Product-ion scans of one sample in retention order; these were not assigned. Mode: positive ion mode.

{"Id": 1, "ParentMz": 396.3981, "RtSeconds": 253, "mass_to_charge": [59.063, 88.113, 118.045, 118.084, 118.122, 172.044, 295.192, 338.352, 346.329, 351.349, 361.340, 364.338, 378.197, 378.276, 379.231, 379.287, 379.312, 379.351, 396.394], "abundance": [92, 2, 3, 3, 4, 2, 6, 4, 2, 3, 2, 3, 2, 3, 4, 4, 4, 4, 100]}

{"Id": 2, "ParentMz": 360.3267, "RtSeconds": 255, "mass_to_charge": [75.045, 88.111, 105.035, 163.076, 301.140, 302.149, 325.193, 325.231, 325.310, 343.099, 343.155, 343.275, 343.319, 360.324], "abundance": [1, 1, 9, 40, 12, 1, 1, 1, 1, 1, 13, 1, 9, 100]}

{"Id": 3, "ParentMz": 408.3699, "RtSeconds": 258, "mass_to_charge": [57.073, 71.088, 113.133, 149.023, 167.033, 261.149, 279.158, 391.286, 391.368], "abundance": [2, 3, 3, 100, 13, 3, 10, 52, 2]}

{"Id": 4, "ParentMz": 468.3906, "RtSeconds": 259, "mass_to_charge": [88.114, 89.059, 133.086, 133.099, 177.110, 239.164, 283.177, 367.317, 415.395, 419.357, 427.256, 427.273, 427.335, 433.379, 433.407, 451.360, 451.389, 451.411, 468.394], "abundance": [5, 4, 6, 2, 11, 3, 41, 13, 2, 3, 2, 2, 3, 5, 2, 19, 3, 6, 100]}

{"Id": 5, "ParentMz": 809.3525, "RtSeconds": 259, "mass_to_charge": [59.064, 184.068, 309.237, 339.292, 340.280, 340.300, 355.296, 413.269, 419.334, 419.372, 503.466, 624.518, 668.491, 751.501, 791.530, 791.556, 792.544, 792.658, 809.347], "abundance": [4, 4, 1, 8, 2, 5, 3, 3, 1, 2, 1, 10, 3, 1, 2, 3, 8, 4, 100]}

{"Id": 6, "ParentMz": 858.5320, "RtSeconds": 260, "mass_to_charge": [105.069, 184.071, 184.085, 339.296, 359.258, 385.276, 503.440, 507.487, 673.516, 796.303, 798.357, 798.455, 798.509, 798.566, 823.485, 840.556, 840.610, 841.490, 841.510, 841.572, 858.535], "abundance": [2, 5, 2, 5, 64, 72, 4, 3, 3, 2, 4, 2, 4, 2, 8, 4, 6, 6, 12, 5, 100]}

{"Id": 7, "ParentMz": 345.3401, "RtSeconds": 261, "mass_to_charge": [59.065, 98.984, 133.096, 153.066, 155.024, 155.034, 173.041, 176.981, 181.016, 229.101, 229.125, 262.168, 262.967, 262.986, 277.223, 285.167, 304.143, 327.256, 328.006, 328.081, 328.199, 329.013], "abundance": [11, 7, 6, 24, 6, 13, 16, 6, 5, 29, 6, 18, 9, 14, 10, 100, 15, 9, 7, 100, 11, 7]}

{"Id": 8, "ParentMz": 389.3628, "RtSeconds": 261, "mass_to_charge": [57.068, 59.063, 71.090, 89.063, 101.062, 111.047, 111.088, 112.050, 129.055, 130.059, 137.080, 149.029, 167.030, 260.187, 260.210, 279.153, 298.271, 301.138, 371.333, 372.228, 372.322, 389.357], "abundance": [5, 6, 10, 9, 11, 15, 9, 7, 36, 10, 19, 14, 5, 9, 6, 6, 5, 6, 20, 5, 89, 100]}

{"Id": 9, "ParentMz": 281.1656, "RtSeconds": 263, "mass_to_charge": [121.029, 122.033, 123.034, 149.023, 150.027, 151.028, 205.088, 206.090, 207.091, 281.166], "abundance": [5, 3, 3, 53, 82, 100, 4, 9, 17, 29]}

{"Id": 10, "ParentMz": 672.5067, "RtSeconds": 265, "mass_to_charge": [227.126, 301.143, 335.120, 335.268, 381.236, 393.304, 394.301, 399.236, 399.258, 403.229, 467.376, 483.366, 483.389, 509.432, 529.386, 574.496, 612.305, 637.466, 637.498, 637.526, 655.488, 655.525], "abundance": [33, 15, 22, 30, 20, 32, 48, 43, 14, 14, 50, 29, 15, 14, 40, 22, 14, 100, 18, 30, 31, 64]}

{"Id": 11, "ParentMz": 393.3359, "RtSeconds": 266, "mass_to_charge": [57.073, 71.086, 113.132, 121.027, 149.022, 150.026, 151.028, 167.033, 168.037, 169.039, 262.150, 263.153, 280.166, 281.167, 376.257], "abundance": [3, 4, 4, 3, 100, 94, 54, 11, 13, 10, 3, 2, 6, 12, 35]}

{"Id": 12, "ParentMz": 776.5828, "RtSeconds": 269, "mass_to_charge": [184.073, 591.496, 617.512, 635.526, 740.526, 758.569, 776.577], "abundance": [14, 2, 2, 2, 1, 17, 100]}

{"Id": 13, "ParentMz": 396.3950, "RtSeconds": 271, "mass_to_charge": [59.063, 118.084, 118.121, 135.115, 247.245, 309.192, 338.345, 361.266, 361.352, 379.313, 379.339, 379.368, 396.393], "abundance": [100, 7, 3, 2, 2, 2, 7, 3, 3, 2, 4, 16, 90]}

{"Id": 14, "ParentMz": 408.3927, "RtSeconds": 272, "mass_to_charge": [71.087, 113.132, 149.023, 167.034, 195.123, 261.151, 279.161, 391.285], "abundance": [4, 2, 100, 16, 2, 3, 10, 63]}

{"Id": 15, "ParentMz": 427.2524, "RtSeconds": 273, "mass_to_charge": [59.059, 105.028, 111.040, 129.055, 162.976, 164.986, 178.999, 180.981, 194.993, 247.063, 261.077, 263.073, 329.135, 344.991, 383.197, 391.380, 392.378, 409.362, 410.373, 410.404, 410.421, 427.252], "abundance": [1, 2, 1, 2, 1, 10, 22, 1, 1, 9, 6, 1, 2, 1, 2, 1, 3, 7, 3, 2, 2, 100]}

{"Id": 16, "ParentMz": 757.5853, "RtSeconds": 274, "mass_to_charge": [184.072, 313.261, 362.278, 367.244, 375.255, 376.256, 376.270, 414.274, 516.279, 574.539, 597.486, 598.487, 615.491, 616.500, 698.512, 698.546, 721.477, 721.535, 739.512, 739.563, 740.535, 757.586], "abundance": [13, 1, 1, 1, 1, 2, 1, 1, 1, 2, 1, 10, 1, 5, 1, 1, 1, 1, 25, 1, 2, 100]}

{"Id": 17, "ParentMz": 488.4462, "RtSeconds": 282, "mass_to_charge": [109.097, 147.117, 203.184, 210.118, 210.157, 219.170, 257.196, 271.209, 299.232, 311.288, 313.269, 355.255, 403.370, 429.264, 439.367, 439.385, 453.356, 471.353, 471.421, 488.441], "abundance": [2, 3, 3, 3, 1, 4, 9, 12, 14, 3, 12, 4, 3, 4, 5, 7, 4, 43, 3, 100]}

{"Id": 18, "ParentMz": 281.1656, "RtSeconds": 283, "mass_to_charge": [121.028, 122.033, 123.033, 149.023, 150.026, 151.029, 197.109, 205.083, 206.088, 207.090, 281.165], "abundance": [3, 4, 3, 59, 89, 100, 2, 3, 7, 16, 27]}

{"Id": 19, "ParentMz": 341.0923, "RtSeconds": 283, "mass_to_charge": [57.038, 59.064, 91.055, 102.098, 152.062, 165.057, 167.092, 185.125, 228.088, 229.037, 247.051, 291.208, 324.309, 341.093], "abundance": [2, 4, 4, 4, 7, 1, 5, 2, 5, 5, 4, 3, 7, 100]}

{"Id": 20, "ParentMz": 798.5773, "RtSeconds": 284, "mass_to_charge": [149.023, 167.034, 184.071, 279.158, 339.288, 391.282, 519.483, 520.486, 615.486, 615.516, 639.500, 657.498, 657.524, 713.525, 737.450, 739.489, 780.553], "abundance": [17, 5, 23, 7, 3, 100, 4, 4, 17, 6, 8, 6, 4, 3, 3, 27, 86]}

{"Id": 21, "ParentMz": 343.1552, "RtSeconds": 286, "mass_to_charge": [59.065, 88.114, 105.035, 163.075, 240.233, 261.122, 301.140, 302.145, 326.174, 326.317, 326.338, 327.007, 327.074, 343.152], "abundance": [2, 4, 4, 18, 3, 2, 14, 100, 2, 5, 8, 3, 4, 5]}

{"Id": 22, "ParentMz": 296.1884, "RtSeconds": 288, "mass_to_charge": [121.029, 149.023, 205.085, 279.160], "abundance": [3, 100, 17, 18]}

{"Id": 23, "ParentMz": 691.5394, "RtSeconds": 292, "mass_to_charge": [184.073, 301.139, 413.267, 576.506], "abundance": [4, 28, 100, 3]}

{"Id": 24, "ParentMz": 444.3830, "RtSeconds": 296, "mass_to_charge": [59.064, 88.114, 101.059, 102.136, 111.045, 129.055, 135.115, 185.118, 321.284, 337.192, 373.305, 386.325, 395.368, 403.301, 409.340, 409.362, 409.407, 427.242, 427.274, 427.375, 427.415, 444.387], "abundance": [23, 5, 8, 4, 12, 15, 11, 10, 9, 9, 7, 10, 10, 36, 5, 53, 8, 13, 10, 100, 8, 100]}

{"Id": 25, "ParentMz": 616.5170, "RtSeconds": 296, "mass_to_charge": [59.062, 149.022, 185.087, 205.085, 205.095, 213.105, 279.156, 338.345, 383.335, 441.334, 453.348, 552.409, 557.151, 557.180, 558.513, 581.413, 581.429, 584.457, 598.397, 599.133, 599.456, 616.519], "abundance": [3, 4, 1, 1, 1, 1, 2, 1, 3, 4, 2, 1, 1, 1, 1, 3, 2, 1, 2, 1, 1, 100]}

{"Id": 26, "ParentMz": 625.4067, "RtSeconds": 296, "mass_to_charge": [59.064, 105.074, 510.477, 531.478, 531.506, 565.357, 608.459, 608.515], "abundance": [51, 87, 52, 93, 67, 14, 57, 100]}

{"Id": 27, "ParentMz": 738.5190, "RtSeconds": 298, "mass_to_charge": [184.073, 185.075, 279.264, 285.242, 310.264, 311.259, 313.274, 339.290, 357.241, 364.257, 375.251, 498.257, 549.491, 597.488, 623.505, 685.493, 703.465, 703.497, 720.512, 721.507, 736.226, 738.510], "abundance": [6, 1, 1, 23, 1, 17, 19, 24, 1, 1, 8, 1, 2, 8, 1, 1, 1, 4, 3, 21, 1, 100]}

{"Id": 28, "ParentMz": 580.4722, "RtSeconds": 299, "mass_to_charge": [59.062, 104.107, 184.073, 301.140, 302.144, 545.494, 563.491, 580.468], "abundance": [3, 2, 1, 22, 21, 1, 1, 100]}

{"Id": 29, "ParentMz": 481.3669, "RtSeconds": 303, "mass_to_charge": [59.062, 88.115, 89.115, 117.036, 167.992, 199.112, 301.137, 340.293, 407.327, 407.342, 407.364, 413.260, 417.369, 423.211, 431.397, 440.336, 446.356, 446.411, 449.388, 463.367, 463.384, 463.432], "abundance": [13, 40, 37, 100, 20, 29, 20, 14, 62, 21, 12, 32, 12, 12, 16, 16, 12, 17, 17, 25, 38, 21]}

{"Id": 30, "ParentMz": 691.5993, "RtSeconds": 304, "mass_to_charge": [184.072, 301.141, 413.265, 691.592], "abundance": [37, 21, 64, 100]}

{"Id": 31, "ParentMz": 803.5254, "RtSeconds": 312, "mass_to_charge": [184.073, 293.230, 339.289, 385.275, 413.266, 519.479, 785.510, 785.576, 803.535], "abundance": [6, 2, 52, 21, 24, 2, 8, 3, 100]}

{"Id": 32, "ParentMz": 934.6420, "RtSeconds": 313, "mass_to_charge": [415.174, 471.241, 527.300, 563.227, 581.238, 583.366, 619.294, 637.302, 639.420, 639.442, 675.357, 693.361, 731.420, 749.429, 787.472, 805.494, 843.551, 861.546, 861.577, 899.616, 917.636, 934.644], "abundance": [4, 6, 12, 3, 5, 3, 3, 8, 1, 1, 5, 16, 9, 23, 2, 7, 2, 2, 1, 1, 1, 100]}

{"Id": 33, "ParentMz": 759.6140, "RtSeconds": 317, "mass_to_charge": [184.073, 574.493, 618.519, 701.560, 741.562], "abundance": [23, 5, 11, 100, 3]}

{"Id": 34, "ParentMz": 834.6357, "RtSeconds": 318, "mass_to_charge": [184.073, 649.520, 776.580, 816.593], "abundance": [14, 71, 100, 14]}

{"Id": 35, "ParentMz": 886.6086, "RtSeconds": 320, "mass_to_charge": [184.074, 319.078, 339.290, 551.503, 599.513, 600.514, 609.529, 624.529, 625.521, 626.524, 701.545, 808.345, 810.656, 826.491, 828.558, 869.360, 869.565, 886.598], "abundance": [10, 3, 2, 4, 3, 2, 19, 3, 9, 56, 3, 3, 2, 2, 100, 2, 30, 78]}

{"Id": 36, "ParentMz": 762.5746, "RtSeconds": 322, "mass_to_charge": [184.073, 339.290, 575.509, 576.509, 577.513, 603.534, 621.548, 704.527, 762.569], "abundance": [16, 3, 2, 3, 16, 9, 22, 100, 56]}

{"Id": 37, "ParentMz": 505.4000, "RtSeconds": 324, "mass_to_charge": [59.063, 432.417, 470.368, 505.403], "abundance": [36, 2, 24, 100]}

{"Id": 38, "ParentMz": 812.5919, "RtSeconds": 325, "mass_to_charge": [184.073, 623.506, 625.519, 626.521, 627.526, 754.540], "abundance": [14, 5, 3, 4, 25, 100]}

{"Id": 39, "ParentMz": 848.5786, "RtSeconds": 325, "mass_to_charge": [184.072, 369.203, 506.493, 524.499, 649.517, 665.516, 730.512, 730.546, 730.579, 761.438, 761.476, 761.519, 788.541, 789.533, 789.554, 790.601, 790.636, 804.564, 830.558, 830.595, 830.664, 848.586], "abundance": [10, 3, 6, 1, 12, 3, 1, 9, 2, 10, 1, 1, 1, 1, 3, 3, 2, 2, 5, 8, 3, 100]}

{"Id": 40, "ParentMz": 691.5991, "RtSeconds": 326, "mass_to_charge": [124.999, 184.073, 185.076, 186.078, 301.142, 413.267, 673.556, 689.358], "abundance": [3, 100, 36, 16, 2, 7, 6, 2]}

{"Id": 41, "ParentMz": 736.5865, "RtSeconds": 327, "mass_to_charge": [184.073, 185.076, 311.257, 549.487, 550.495, 551.496, 595.470, 734.211, 736.584], "abundance": [18, 1, 1, 3, 3, 17, 27, 1, 100]}

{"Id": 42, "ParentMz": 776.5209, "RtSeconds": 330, "mass_to_charge": [184.072, 223.066, 266.998, 281.051, 297.084, 341.018, 355.070, 371.103, 415.040, 429.090, 430.095, 445.119, 503.110, 519.139, 522.360, 591.560, 593.456, 717.448, 718.525, 718.565, 741.203, 742.191], "abundance": [38, 7, 9, 21, 7, 22, 47, 45, 5, 23, 5, 23, 16, 7, 7, 100, 59, 61, 6, 10, 20, 5]}

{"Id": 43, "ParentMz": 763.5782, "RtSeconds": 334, "mass_to_charge": [184.074, 185.078, 308.297, 309.300, 339.283, 340.294, 575.504, 576.510, 577.508, 577.531, 578.522, 604.532, 604.579, 620.549, 621.497, 622.494, 622.551, 705.525, 745.521, 745.554, 746.364, 746.544], "abundance": [50, 10, 5, 9, 3, 6, 8, 9, 14, 4, 64, 14, 4, 4, 6, 100, 10, 90, 5, 18, 4, 8]}

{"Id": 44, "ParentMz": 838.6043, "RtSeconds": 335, "mass_to_charge": [184.073, 649.522, 653.544, 780.559, 838.602], "abundance": [14, 2, 10, 100, 47]}

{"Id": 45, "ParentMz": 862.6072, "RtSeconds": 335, "mass_to_charge": [184.073, 585.527, 602.530, 804.557, 844.601, 854.571, 862.609], "abundance": [14, 8, 4, 100, 3, 6, 55]}

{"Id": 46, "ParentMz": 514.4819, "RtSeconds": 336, "mass_to_charge": [59.062, 88.113, 113.061, 115.038, 125.029, 139.071, 165.089, 171.027, 219.173, 227.088, 227.105, 247.128, 405.370, 433.399, 441.322, 465.395, 465.430, 478.457, 479.392, 479.504, 497.385, 514.482], "abundance": [9, 74, 26, 13, 15, 9, 7, 43, 8, 23, 9, 36, 11, 16, 16, 47, 20, 12, 25, 12, 63, 100]}

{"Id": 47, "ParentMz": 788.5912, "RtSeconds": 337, "mass_to_charge": [184.074, 601.523, 602.523, 603.527, 730.541], "abundance": [16, 5, 8, 38, 100]}

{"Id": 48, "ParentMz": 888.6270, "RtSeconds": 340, "mass_to_charge": [184.072, 611.541, 628.541, 830.568, 871.573, 888.624], "abundance": [10, 45, 5, 100, 12, 28]}

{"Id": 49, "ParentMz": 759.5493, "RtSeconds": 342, "mass_to_charge": [149.129, 184.074, 185.075, 186.077, 339.293, 340.292, 341.297, 618.514, 741.531, 741.578], "abundance": [4, 27, 14, 8, 83, 100, 53, 7, 23, 2]}

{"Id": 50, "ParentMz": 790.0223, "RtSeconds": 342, "mass_to_charge": [124.995, 184.072, 339.289, 385.288, 390.285, 601.513, 601.540, 604.526, 605.534, 605.567, 649.504, 649.541, 703.539, 703.566, 703.590, 704.580, 755.511, 772.516, 772.572, 773.569], "abundance": [8, 100, 5, 3, 13, 62, 23, 8, 18, 11, 14, 12, 3, 67, 55, 5, 4, 13, 7, 15]}

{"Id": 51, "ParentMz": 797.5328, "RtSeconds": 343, "mass_to_charge": [120.966, 184.073, 185.075, 339.289, 340.287, 341.302, 342.295, 361.283, 441.252, 457.783, 459.249, 656.536, 780.558, 797.538], "abundance": [1, 15, 4, 7, 2, 3, 1, 2, 1, 1, 28, 1, 1, 100]}

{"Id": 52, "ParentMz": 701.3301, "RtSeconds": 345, "mass_to_charge": [184.074, 265.293, 518.548, 560.496, 560.521, 642.562, 683.578, 683.593], "abundance": [100, 5, 7, 5, 11, 17, 6, 10]}

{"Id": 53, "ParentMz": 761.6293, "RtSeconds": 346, "mass_to_charge": [184.073, 576.505, 703.577, 761.631], "abundance": [25, 3, 100, 14]}

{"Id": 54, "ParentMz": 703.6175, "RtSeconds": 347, "mass_to_charge": [86.098, 104.108, 125.000, 166.063, 184.073, 184.858, 184.965, 185.066, 185.169, 264.270, 502.499, 626.491, 685.567, 701.334], "abundance": [5, 2, 12, 2, 100, 10, 6, 9, 6, 2, 2, 2, 28, 11]}

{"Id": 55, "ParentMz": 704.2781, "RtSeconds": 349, "mass_to_charge": [86.098, 125.000, 184.073, 184.962, 185.075, 686.569, 702.333], "abundance": [4, 9, 100, 4, 42, 20, 9]}

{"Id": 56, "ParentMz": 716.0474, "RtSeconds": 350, "mass_to_charge": [184.073, 185.078, 542.489, 545.455, 574.485, 575.500, 666.483, 667.491, 669.427, 669.451, 703.576, 704.570, 706.543, 707.543, 708.548, 714.294, 716.055], "abundance": [100, 2, 9, 4, 5, 11, 17, 3, 2, 3, 28, 4, 65, 41, 17, 3, 7]}

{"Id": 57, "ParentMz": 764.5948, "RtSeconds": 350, "mass_to_charge": [184.074, 577.521, 578.525, 579.527, 623.505, 706.541], "abundance": [16, 16, 21, 100, 6, 95]}

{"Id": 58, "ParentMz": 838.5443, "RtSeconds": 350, "mass_to_charge": [578.525, 651.540, 652.540, 653.545, 697.521, 780.559, 838.546], "abundance": [5, 3, 4, 37, 86, 3, 100]}

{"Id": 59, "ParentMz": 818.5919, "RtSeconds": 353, "mass_to_charge": [184.072, 339.289, 365.305, 629.550, 765.539, 783.553, 801.571], "abundance": [19, 87, 100, 10, 3, 13, 42]}

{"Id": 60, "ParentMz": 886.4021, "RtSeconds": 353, "mass_to_charge": [119.085, 341.131, 395.238, 459.210, 555.171, 633.217, 673.249, 751.295, 791.327, 866.597, 869.372, 870.371, 871.306, 871.746, 886.399], "abundance": [2, 3, 6, 4, 2, 8, 7, 16, 10, 2, 100, 3, 4, 5, 10]}

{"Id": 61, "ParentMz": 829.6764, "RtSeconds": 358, "mass_to_charge": [184.073, 624.509, 645.484, 646.487, 769.458, 769.494, 770.479], "abundance": [43, 9, 14, 91, 6, 4, 100]}

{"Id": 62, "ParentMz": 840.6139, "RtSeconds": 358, "mass_to_charge": [184.072, 627.549, 651.533, 653.545, 654.534, 654.563, 655.558, 699.535, 699.603, 755.547, 782.576, 806.558, 840.608], "abundance": [13, 1, 1, 4, 1, 1, 10, 1, 1, 1, 24, 1, 100]}

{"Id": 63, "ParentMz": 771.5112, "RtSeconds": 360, "mass_to_charge": [184.071, 185.077, 392.249, 392.267, 566.541, 588.534, 711.446, 712.440, 712.511, 712.554, 753.547, 769.070, 771.515], "abundance": [73, 10, 3, 5, 5, 9, 5, 19, 12, 5, 6, 3, 100]}

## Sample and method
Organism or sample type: Mus musculus
Study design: Macrophages from wild type and RAGE knockout mice were left untreated or exposed to BSA control, palmitate plus oleate, or conditioned media from adipocytes treated with BSA or palmitate plus oleate. The study examines how fatty acids and genotype affect macrophage lipid levels, with 4 replicates per group.
Genotype: wild type
Treatment: palmitate + oleate
Method: QTOF positive mode
Material: macrophages
Data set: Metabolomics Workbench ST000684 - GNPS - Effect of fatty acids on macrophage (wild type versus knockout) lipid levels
